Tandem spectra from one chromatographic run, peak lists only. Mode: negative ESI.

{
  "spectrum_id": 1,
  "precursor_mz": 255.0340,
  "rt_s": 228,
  "masses": [42.999,74.024,76.972,94.983,120.976,130.086,131.088,175.008,189.091,193.015,198.951,201.829,219.019,219.843],
  "heights": [3503,596,894,894,596,596,596,894,894,4136,2291,1993,10000,894]
}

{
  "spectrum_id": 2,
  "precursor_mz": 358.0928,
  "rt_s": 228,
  "masses": [61.988,92.931,191.083,226.087,234.096,252.093,252.113,253.096,268.092,296.087,304.071,314.102,321.988,325.102],
  "heights": [3999,7998,3999,3999,6001,6001,3999,3999,3999,10000,3999,7998,3999,3999]
}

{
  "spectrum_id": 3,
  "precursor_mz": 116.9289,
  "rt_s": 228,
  "masses": [43.014,43.024,99.928],
  "heights": [292,292,10000]
}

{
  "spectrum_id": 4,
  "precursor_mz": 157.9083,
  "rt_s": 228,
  "masses": [60.016,61.797,61.987,84.041],
  "heights": [432,432,10000,432]
}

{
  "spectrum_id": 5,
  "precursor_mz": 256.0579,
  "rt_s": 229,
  "masses": [59.012,86.096,100.043,114.092,130.093,142.090,144.102,146.110,156.099,188.094,201.837,218.103,219.845,220.016],
  "heights": [895,1791,895,3582,5352,895,10000,895,895,5693,8037,2686,2686,4478]
}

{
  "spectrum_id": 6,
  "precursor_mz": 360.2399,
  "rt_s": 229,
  "masses": [74.027,92.928,94.927,114.098,130.086,144.101,180.973,187.047,188.092,220.012,242.103,254.107,284.218,360.236],
  "heights": [10000,5000,5000,2500,2500,2500,2500,2500,5000,2500,2500,2500,2500,7500]
}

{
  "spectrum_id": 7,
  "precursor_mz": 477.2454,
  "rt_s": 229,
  "masses": [74.007,86.021,120.013,151.981,198.084,280.239,280.272,312.237,324.257,358.236,360.242],
  "heights": [10000,3333,3333,6665,3333,3333,10000,6665,6665,6665,6665]
}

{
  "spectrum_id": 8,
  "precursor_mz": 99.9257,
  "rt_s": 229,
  "masses": [41.997,43.017,89.022],
  "heights": [10000,10000,10000]
}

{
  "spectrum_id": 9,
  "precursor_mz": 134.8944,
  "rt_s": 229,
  "masses": [97.932,99.924,134.896],
  "heights": [391,10000,3062]
}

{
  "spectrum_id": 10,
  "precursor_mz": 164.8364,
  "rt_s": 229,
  "masses": [74.988,77.037,93.031,121.025,149.005,164.836],
  "heights": [10000,10000,10000,10000,10000,10000]
}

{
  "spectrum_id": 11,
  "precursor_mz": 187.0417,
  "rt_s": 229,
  "masses": [43.000,71.013,115.020,187.041],
  "heights": [1586,275,10000,1000]
}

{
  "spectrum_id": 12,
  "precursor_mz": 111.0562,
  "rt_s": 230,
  "masses": [41.996,43.017,71.012,78.960,89.022],
  "heights": [5000,5000,5000,5000,10000]
}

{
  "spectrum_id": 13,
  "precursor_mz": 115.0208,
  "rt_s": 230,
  "masses": [41.002,43.000,97.928],
  "heights": [3333,10000,3333]
}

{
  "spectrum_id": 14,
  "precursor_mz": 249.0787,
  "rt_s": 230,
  "masses": [43.002,43.021,71.015,89.024,99.928,111.056,114.025,115.022,129.035,155.047,159.048,171.039,177.056,249.079],
  "heights": [715,232,174,2734,174,174,290,10000,174,232,1097,174,352,1781]
}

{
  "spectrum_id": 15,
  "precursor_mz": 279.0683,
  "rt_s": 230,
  "masses": [42.999,70.030,71.013,74.024,89.023,101.005,111.056,115.022,119.048,143.052,155.046,172.017,189.032,207.047],
  "heights": [486,486,486,486,486,1459,486,1945,2615,1459,2430,10000,1459,1945]
}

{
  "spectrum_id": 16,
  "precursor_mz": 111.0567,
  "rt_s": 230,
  "masses": [42.001],
  "heights": [10000]
}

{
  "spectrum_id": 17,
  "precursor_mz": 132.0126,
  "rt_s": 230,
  "masses": [42.036],
  "heights": [10000]
}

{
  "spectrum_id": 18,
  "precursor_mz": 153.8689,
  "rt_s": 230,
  "masses": [93.046,118.898],
  "heights": [10000,10000]
}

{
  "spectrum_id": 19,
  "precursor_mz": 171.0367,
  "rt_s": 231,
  "masses": [43.019,89.024,99.028,111.021],
  "heights": [5405,10000,472,472]
}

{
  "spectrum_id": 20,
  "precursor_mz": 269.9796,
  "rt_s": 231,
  "masses": [94.985,126.035,130.985,132.044,141.017,144.038,148.998,221.001,233.959],
  "heights": [2000,2000,3999,2000,2000,2000,10000,2000,2000]
}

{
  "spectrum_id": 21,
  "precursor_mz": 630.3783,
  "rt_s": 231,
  "masses": [100.935,115.019,154.947,180.967,246.990,300.923,452.998,512.295,542.283,542.309,570.261,586.307,586.338,586.375],
  "heights": [1544,1544,1544,1544,1544,1544,1544,1544,1544,1544,1544,1544,10000,3088]
}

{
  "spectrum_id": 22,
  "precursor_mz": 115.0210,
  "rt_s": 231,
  "masses": [43.002,97.935],
  "heights": [10000,5000]
}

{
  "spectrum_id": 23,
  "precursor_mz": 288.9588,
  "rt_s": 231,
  "masses": [42.998,84.940,97.040,100.932,111.054,115.020,136.936,141.027,154.946,155.047,174.981,180.967,189.026,252.961],
  "heights": [3999,3999,7998,7998,3999,6001,3999,3999,6001,10000,6001,3999,3999,7998]
}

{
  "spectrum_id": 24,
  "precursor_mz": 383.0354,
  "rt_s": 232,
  "masses": [59.016,70.027,74.019,111.019,111.025,111.054,143.050,155.007,155.047,156.046,174.987,189.034,192.993,199.011],
  "heights": [677,677,677,1355,677,1355,3386,677,10000,677,677,3596,677,1355]
}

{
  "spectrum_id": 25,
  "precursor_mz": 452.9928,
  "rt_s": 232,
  "masses": [155.049,187.034,189.036,216.967,218.103,218.971,228.967,259.070,262.954,337.992,371.027,417.023,452.998],
  "heights": [6665,6665,6665,10000,10000,10000,3333,3333,10000,3333,6665,6665,3333]
}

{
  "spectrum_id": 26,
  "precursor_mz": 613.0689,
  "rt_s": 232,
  "masses": [155.040,155.054,189.032,246.995,355.055,355.066,377.046,401.056,402.064,423.010,423.028],
  "heights": [952,952,4070,1904,476,476,476,10000,952,476,952]
}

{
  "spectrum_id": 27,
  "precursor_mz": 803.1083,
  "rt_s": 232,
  "masses": [246.988,331.043,367.064,377.038,401.056,402.044,423.030,459.005,574.922,591.068,591.092,612.872,613.074,614.049],
  "heights": [668,668,668,668,10000,668,2003,668,668,1335,1335,668,5947,668]
}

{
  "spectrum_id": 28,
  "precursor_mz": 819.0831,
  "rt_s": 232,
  "masses": [246.988,438.990,481.075,561.082,591.054,595.037,595.065,607.063,613.053,629.038,789.447,789.487,801.459,819.090],
  "heights": [801,801,801,801,801,1603,1603,10000,1603,2404,3988,3186,1603,9824]
}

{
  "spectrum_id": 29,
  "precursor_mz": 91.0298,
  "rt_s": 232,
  "masses": [41.009,43.019,45.026],
  "heights": [10000,6665,6665]
}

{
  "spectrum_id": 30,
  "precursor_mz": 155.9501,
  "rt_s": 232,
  "masses": [41.999,43.003,43.017,59.014,68.034,112.023],
  "heights": [6665,6665,3333,3333,3333,10000]
}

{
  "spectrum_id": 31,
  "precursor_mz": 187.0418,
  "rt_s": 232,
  "masses": [43.000,71.015,115.020,187.039],
  "heights": [1454,258,10000,926]
}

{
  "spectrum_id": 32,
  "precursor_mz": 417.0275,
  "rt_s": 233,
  "masses": [93.047,99.051,99.059,111.057,125.037,143.052,155.046,189.034],
  "heights": [574,574,287,1148,287,1436,10000,5234]
}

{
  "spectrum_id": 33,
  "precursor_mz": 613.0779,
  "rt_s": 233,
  "masses": [78.957,152.995,155.040,171.007,189.028,377.022,377.041,401.045,402.036,402.058,422.999,423.022,481.241,482.250],
  "heights": [551,2966,1102,551,1654,551,1102,8623,551,551,551,551,10000,1102]
}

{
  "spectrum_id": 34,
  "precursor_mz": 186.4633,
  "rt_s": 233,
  "masses": [42.002,43.001,71.013,114.023,115.022],
  "heights": [135,1818,379,392,10000]
}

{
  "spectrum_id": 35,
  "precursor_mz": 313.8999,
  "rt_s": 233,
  "masses": [114.023,115.020,119.949,125.874,233.152,241.957],
  "heights": [5000,2500,2500,10000,2500,2500]
}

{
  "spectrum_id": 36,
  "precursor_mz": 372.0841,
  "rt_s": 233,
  "masses": [59.017,61.986,74.024,89.023,127.043,143.040,155.044,160.058,160.072,187.039,189.039,229.048],
  "heights": [5000,5000,5000,5000,5000,10000,10000,10000,5000,5000,5000,5000]
}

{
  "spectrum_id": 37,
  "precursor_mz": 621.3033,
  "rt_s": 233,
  "masses": [152.991,241.014,246.986,304.242,305.255,315.025,315.045,417.009,607.039,607.066,607.077,621.295],
  "heights": [1371,1028,343,343,1714,343,685,343,343,685,343,10000]
}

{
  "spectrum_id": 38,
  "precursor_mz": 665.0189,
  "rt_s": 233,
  "masses": [152.995,241.007,262.954,305.243,315.047,371.040,417.017,437.001,452.992,453.986,474.976,607.049,621.309,629.052],
  "heights": [1664,832,1664,2495,1664,832,832,832,5566,832,2495,2495,10000,1664]
}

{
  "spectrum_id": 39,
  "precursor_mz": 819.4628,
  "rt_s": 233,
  "masses": [452.971,452.995,533.300,607.045,607.066,621.288,629.038,666.045,789.447,790.434,790.458,801.438,816.875,819.459],
  "heights": [53,53,107,107,107,213,213,107,625,107,213,107,213,10000]
}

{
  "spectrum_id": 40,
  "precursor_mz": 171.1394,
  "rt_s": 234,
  "masses": [41.007,43.023,83.931,87.010,89.027,99.024],
  "heights": [1010,5049,1010,1010,10000,1010]
}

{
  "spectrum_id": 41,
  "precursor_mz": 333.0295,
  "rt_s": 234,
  "masses": [41.998,59.011,61.986,111.020,115.022,136.997,142.922,143.114,155.011,176.989,214.145,258.912,303.082],
  "heights": [730,365,730,10000,365,730,365,365,1095,365,365,365,365]
}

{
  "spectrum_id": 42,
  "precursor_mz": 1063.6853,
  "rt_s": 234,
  "masses": [241.011,483.253,546.260,609.277,609.305,609.332,1063.688],
  "heights": [566,1132,566,1132,1132,566,10000]
}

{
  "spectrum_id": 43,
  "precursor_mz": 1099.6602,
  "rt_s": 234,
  "masses": [1061.614,1063.583,1063.624,1063.684,1064.656,1064.688,1064.715,1099.664],
  "heights": [449,449,1335,8237,449,449,897,10000]
}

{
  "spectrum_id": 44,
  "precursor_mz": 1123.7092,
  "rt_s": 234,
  "masses": [609.284,1060.291,1063.684,1064.596,1064.692,1099.590,1099.641,1099.688,1099.715,1100.219,1100.648,1123.712],
  "heights": [453,453,10000,453,1357,1357,3813,3210,1357,453,1357,905]
}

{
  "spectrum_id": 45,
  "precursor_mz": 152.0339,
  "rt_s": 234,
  "masses": [122.040],
  "heights": [10000]
}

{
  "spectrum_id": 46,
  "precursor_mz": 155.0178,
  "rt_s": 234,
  "masses": [40.021,41.002,41.013,42.000,50.004,59.015,65.017,67.030,67.036,68.013,74.024,76.973,111.020],
  "heights": [1589,402,134,10000,134,1615,134,670,670,402,134,268,6680]
}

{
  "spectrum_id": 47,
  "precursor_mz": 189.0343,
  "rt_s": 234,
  "masses": [40.019,41.999,42.038,43.000,70.028,74.026,84.033,94.033,99.056,109.039,111.056,115.020,117.027,143.042],
  "heights": [443,371,228,137,417,10000,183,137,2163,228,326,183,446,564]
}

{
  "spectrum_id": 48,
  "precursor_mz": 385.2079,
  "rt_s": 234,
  "masses": [59.017,74.023,111.017,115.023,129.069,129.099,173.078,228.169,266.179,272.154,299.202,299.212,299.224,385.212],
  "heights": [2500,2500,2500,2500,10000,2500,2500,2500,2500,2500,5000,5000,2500,5000]
}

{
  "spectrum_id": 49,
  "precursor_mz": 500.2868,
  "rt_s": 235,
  "masses": [116.034,152.993,172.096,172.107,200.102,322.899,399.251,456.252,456.279,470.257,471.245],
  "heights": [1359,1359,1359,2717,1359,1359,1359,2717,6797,10000,1359]
}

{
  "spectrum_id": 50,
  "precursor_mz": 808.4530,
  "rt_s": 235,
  "masses": [200.102,456.267,470.284,500.259,500.281,737.353,749.363,749.386,808.463],
  "heights": [1055,3167,1055,1055,1055,1055,3167,1055,10000]
}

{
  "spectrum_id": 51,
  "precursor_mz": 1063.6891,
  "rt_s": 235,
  "masses": [456.285,500.269,749.348,808.427,808.499,1027.802,1063.702],
  "heights": [727,727,727,2908,2908,727,10000]
}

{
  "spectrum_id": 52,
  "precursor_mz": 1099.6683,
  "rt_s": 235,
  "masses": [808.447,1063.601,1063.702,1063.734,1064.674,1096.205,1099.655],
  "heights": [512,512,4341,1012,1024,512,10000]
}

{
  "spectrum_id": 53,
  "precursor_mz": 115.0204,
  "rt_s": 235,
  "masses": [97.935,97.943],
  "heights": [10000,5000]
}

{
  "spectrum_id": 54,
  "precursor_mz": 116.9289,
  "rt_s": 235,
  "masses": [41.005,43.020,99.927],
  "heights": [1246,2493,10000]
}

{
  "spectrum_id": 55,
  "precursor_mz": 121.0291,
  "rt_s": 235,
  "masses": [59.012,61.018,91.019,92.024,93.032,99.929,121.031],
  "heights": [7998,10000,2000,7998,2000,3999,7998]
}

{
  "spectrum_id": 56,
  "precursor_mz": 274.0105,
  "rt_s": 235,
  "masses": [61.990,70.029,74.019,92.027,111.054,114.025,114.035,115.019,143.047,155.046,186.045,189.037],
  "heights": [7002,1114,1114,1114,2228,2228,2228,1114,4456,10000,1114,1114]
}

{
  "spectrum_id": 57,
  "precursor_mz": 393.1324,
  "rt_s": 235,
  "masses": [59.013,101.035,127.048,155.046,187.112,249.066,258.921,393.134],
  "heights": [5000,5000,10000,10000,5000,5000,5000,5000]
}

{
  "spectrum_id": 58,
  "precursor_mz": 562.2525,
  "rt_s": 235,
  "masses": [153.000,153.999,262.009,283.272,437.254,459.234,524.301,546.253,546.273,546.309,562.247],
  "heights": [10000,2000,3999,3999,7998,3999,2000,3999,6001,3999,7998]
}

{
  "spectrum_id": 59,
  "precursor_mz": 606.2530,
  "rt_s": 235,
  "masses": [152.995,437.274,475.200,517.224,540.260,540.289,540.296,546.276,552.283,562.250,570.295],
  "heights": [3333,6667,3333,3333,6667,3333,3333,10000,3333,6667,3333]
}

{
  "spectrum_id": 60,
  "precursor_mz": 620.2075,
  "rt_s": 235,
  "masses": [152.997,153.996,187.039,223.000,241.014,303.231,304.230,315.047,316.045,544.258,544.281,545.258,546.289,562.270],
  "heights": [10000,2500,5000,2500,2500,10000,5000,5000,5000,7499,5000,5000,7499,2500]
}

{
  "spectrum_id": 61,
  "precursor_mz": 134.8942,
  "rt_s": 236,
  "masses": [97.931,99.925],
  "heights": [572,10000]
}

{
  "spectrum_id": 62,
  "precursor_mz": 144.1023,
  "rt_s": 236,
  "masses": [99.925,134.890],
  "heights": [10000,2500]
}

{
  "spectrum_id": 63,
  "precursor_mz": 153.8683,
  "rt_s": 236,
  "masses": [93.039,95.975,118.886],
  "heights": [5000,10000,5000]
}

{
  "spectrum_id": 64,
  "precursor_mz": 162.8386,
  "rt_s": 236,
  "masses": [118.898,153.870,162.838],
  "heights": [3333,3333,10000]
}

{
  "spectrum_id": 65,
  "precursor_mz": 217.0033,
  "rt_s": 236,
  "masses": [43.019,59.012,84.931,89.022,96.921,100.932,111.017,112.995,115.019,134.891,135.045,145.037,156.978,165.830],
  "heights": [393,10000,393,1967,393,393,393,393,1573,393,393,393,787,393]
}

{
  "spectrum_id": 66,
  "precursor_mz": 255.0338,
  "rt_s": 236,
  "masses": [43.001,61.990,76.970,89.024,94.981,111.029,115.019,159.041,164.942,174.995,193.011,201.837,219.019,249.072],
  "heights": [845,564,564,1410,564,564,6772,1127,564,845,1127,1410,10000,1932]
}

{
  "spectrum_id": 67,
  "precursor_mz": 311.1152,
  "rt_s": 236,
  "masses": [71.015,85.028,89.019,99.024,101.021,111.020,151.065,159.046,161.053,161.064,175.002,177.053,193.011,219.006],
  "heights": [1074,1074,1074,1074,1074,7900,2148,10000,1074,3223,1074,3223,1074,4297]
}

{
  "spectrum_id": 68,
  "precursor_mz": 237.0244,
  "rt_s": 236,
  "masses": [43.002,59.014,146.972,219.019],
  "heights": [5000,5000,10000,5000]
}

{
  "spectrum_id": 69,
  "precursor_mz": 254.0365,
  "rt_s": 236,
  "masses": [41.014,41.998,59.012,61.989,68.026,111.030,127.876,137.047,144.106,175.000,188.094,193.009,199.836,218.017],
  "heights": [1132,2264,1132,2264,1132,9189,2264,4529,1132,1132,1132,1132,2264,10000]
}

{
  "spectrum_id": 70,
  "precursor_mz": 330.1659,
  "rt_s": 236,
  "masses": [58.028,95.976,101.076,110.026,115.049,130.089,143.085,157.129,169.092,200.138,201.123,214.155,219.839,258.912],
  "heights": [2000,3999,2000,2000,2000,10000,2000,2000,2000,2000,2000,2000,2000,3999]
}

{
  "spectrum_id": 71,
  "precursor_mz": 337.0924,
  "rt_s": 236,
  "masses": [59.018,101.035,146.860,148.046,155.042,159.044,177.058,191.952,219.069],
  "heights": [6665,3333,3333,3333,3333,10000,6665,3333,3333]
}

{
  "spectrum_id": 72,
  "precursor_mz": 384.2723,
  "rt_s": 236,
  "masses": [74.025,102.055,128.035,228.162,255.230,299.205,340.268],
  "heights": [5000,5000,5000,5000,10000,5000,5000]
}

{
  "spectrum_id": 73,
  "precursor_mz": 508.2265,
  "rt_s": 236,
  "masses": [128.037,152.995,204.075,421.237,421.260,464.228],
  "heights": [3332,10000,3332,6664,3332,3332]
}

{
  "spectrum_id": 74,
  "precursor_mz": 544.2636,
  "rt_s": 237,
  "masses": [78.960,144.866,152.995,174.987,192.987,262.000,280.013,281.253,421.226,456.227,457.227,508.216],
  "heights": [909,909,10000,909,909,909,1818,909,909,909,3637,1818]
}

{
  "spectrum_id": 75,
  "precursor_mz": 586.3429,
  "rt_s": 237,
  "masses": [152.995,187.037,457.221,512.285,542.306,542.319,544.258,545.258,556.342],
  "heights": [6665,3333,6665,3333,6665,10000,6665,3333,3333]
}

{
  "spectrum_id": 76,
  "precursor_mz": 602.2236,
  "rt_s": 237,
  "masses": [152.995,210.949,222.992,241.007,281.232,281.253,315.049,333.047,457.230,542.237,544.261,597.304,598.301,602.218],
  "heights": [1237,412,412,412,412,825,2061,412,412,412,1649,10000,1237,2061]
}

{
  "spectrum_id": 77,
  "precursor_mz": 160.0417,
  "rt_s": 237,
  "masses": [116.924,117.926],
  "heights": [10000,10000]
}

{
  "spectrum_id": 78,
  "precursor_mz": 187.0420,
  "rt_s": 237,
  "masses": [43.002,71.015,115.020,187.043],
  "heights": [1660,293,10000,913]
}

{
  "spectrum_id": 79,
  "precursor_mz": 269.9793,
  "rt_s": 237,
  "masses": [61.985,72.042,89.025,94.930,114.022,114.067,115.053,136.937,143.045,144.048,153.030,187.035,188.069,200.074],
  "heights": [5000,5000,5000,5000,10000,5000,5000,5000,5000,5000,10000,5000,10000,5000]
}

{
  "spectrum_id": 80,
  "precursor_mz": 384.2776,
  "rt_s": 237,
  "masses": [102.053,128.033,148.042,161.069,254.235,255.217],
  "heights": [5000,10000,10000,5000,5000,5000]
}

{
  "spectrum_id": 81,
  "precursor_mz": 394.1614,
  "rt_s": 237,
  "masses": [59.018,126.019,130.065,164.072,221.084,234.124,259.923,260.914,276.126,320.102,320.125,350.126],
  "heights": [10000,5000,5000,10000,5000,10000,5000,10000,5000,5000,5000,5000]
}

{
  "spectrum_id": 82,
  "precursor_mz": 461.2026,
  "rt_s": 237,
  "masses": [94.926,127.045,234.124,258.107,293.154,311.171,417.204],
  "heights": [5000,5000,5000,10000,5000,5000,5000]
}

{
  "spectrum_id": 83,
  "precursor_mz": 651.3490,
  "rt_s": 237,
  "masses": [152.998,241.007,315.049,335.282,409.246,469.273,471.305,585.301,649.339,651.342],
  "heights": [696,696,348,348,348,696,1044,348,2925,10000]
}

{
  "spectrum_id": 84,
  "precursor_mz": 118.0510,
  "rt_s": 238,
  "masses": [100.926],
  "heights": [10000]
}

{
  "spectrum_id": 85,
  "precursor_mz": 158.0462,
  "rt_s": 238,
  "masses": [61.989],
  "heights": [10000]
}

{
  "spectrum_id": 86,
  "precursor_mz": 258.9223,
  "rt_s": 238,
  "masses": [42.997,74.027,113.022,118.048,164.830,240.907],
  "heights": [5000,10000,5000,5000,10000,5000]
}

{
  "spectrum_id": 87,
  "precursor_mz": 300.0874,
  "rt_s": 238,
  "masses": [61.989,82.029,88.042,94.920,110.058,115.020,116.075,130.085,154.046,154.948,166.029,169.099,216.065,252.964],
  "heights": [1931,966,1931,1931,966,10000,966,1931,966,1931,966,1931,1931,1931]
}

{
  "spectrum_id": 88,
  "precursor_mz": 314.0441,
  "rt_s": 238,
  "masses": [98.027,111.033,115.029,125.868,130.085,137.046,149.042,151.935,167.057,179.936,180.053,180.942,182.059,295.976],
  "heights": [1443,7217,2886,1443,1443,4331,2886,1443,1443,1443,10000,1443,1443,2886]
}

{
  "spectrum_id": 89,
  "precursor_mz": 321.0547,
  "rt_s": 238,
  "masses": [42.001,59.012,74.026,100.002,111.030,116.930,123.049,171.049,180.057,192.053,192.063,219.104],
  "heights": [3333,3333,3333,3333,3333,3333,3333,3333,3333,10000,3333,3333]
}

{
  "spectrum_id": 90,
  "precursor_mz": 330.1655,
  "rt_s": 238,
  "masses": [70.023,95.976,111.032,114.023,130.089,143.119,187.114,200.136,201.123,214.155,228.056,257.922,258.914,300.170],
  "heights": [1641,1641,1641,4922,10000,4922,3281,6562,3281,8203,3281,4922,6562,3281]
}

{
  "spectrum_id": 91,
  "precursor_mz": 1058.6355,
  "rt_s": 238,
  "masses": [153.000,433.208,433.241,1022.636,1055.259,1058.621],
  "heights": [950,317,634,634,317,10000]
}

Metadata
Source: Homo sapiens
MS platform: ABI Sciex 6600 TripleTOF
Strain: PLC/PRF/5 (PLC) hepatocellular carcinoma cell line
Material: Cultured cells
Genotype: wild type
This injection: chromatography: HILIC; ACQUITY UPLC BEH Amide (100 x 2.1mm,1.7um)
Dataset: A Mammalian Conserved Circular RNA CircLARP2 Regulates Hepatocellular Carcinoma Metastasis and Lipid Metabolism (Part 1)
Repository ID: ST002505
